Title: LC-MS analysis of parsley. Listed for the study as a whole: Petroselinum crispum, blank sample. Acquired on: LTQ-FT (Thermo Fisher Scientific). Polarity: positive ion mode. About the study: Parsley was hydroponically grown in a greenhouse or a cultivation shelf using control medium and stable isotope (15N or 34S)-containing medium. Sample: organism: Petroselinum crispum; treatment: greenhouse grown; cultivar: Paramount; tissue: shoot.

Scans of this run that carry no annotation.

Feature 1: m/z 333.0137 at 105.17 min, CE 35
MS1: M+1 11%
- >50%: 292.008
- 10-50%: 287.034 288.768 289.718 312.328 314.253 315.128
- <10%: 197.015 219.944 238.984 273.267 274.919 290.833 304.964 309.146 309.839 319.272 323.316

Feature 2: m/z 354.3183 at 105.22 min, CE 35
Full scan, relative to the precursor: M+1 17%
- >50%: 313.063
- 10-50%: 331.082
- <10%: 295.026 326.331

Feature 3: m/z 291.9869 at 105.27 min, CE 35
- >50%: 246.003
- <10%: 273.941

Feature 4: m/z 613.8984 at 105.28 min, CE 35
- >50%: 595.347
- 10-50%: 415.452 523.763 546.176 549.568 555.107 567.503 570.978 572.718 583.979 589.933 591.039 592.907 596.225 597.304 598.637 601.988 603.581

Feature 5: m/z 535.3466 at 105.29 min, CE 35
- >50%: 281.154 519.258
- 10-50%: 267.044 489.020 493.054 493.827
- <10%: 298.920 476.130 503.497 504.485 506.588 507.849 511.982 514.679 516.686 517.307

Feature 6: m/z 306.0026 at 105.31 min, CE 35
- >50%: 259.929
- <10%: 287.979

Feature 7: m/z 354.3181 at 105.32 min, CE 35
- >50%: 313.157
- 10-50%: 331.153
- <10%: 313.799 333.142 337.035 347.264

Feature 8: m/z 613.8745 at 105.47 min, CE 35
- >50%: 416.215 582.714

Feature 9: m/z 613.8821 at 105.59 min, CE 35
- >50%: 590.237

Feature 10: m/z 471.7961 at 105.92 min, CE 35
- >50%: 313.107 409.753 410.733 427.361 431.900 435.245 459.295 465.507
- 10-50%: 277.901 395.206 405.170 425.851 427.970 443.681 453.294 453.938

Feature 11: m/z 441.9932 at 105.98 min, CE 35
- >50%: 367.793 396.073 417.374 418.954 423.822 427.357
- 10-50%: 353.963 371.141 397.885 399.937 413.769 432.242

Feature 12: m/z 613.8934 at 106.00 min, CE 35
- >50%: 535.559 540.076 586.633 602.009
- 10-50%: 567.658 604.819
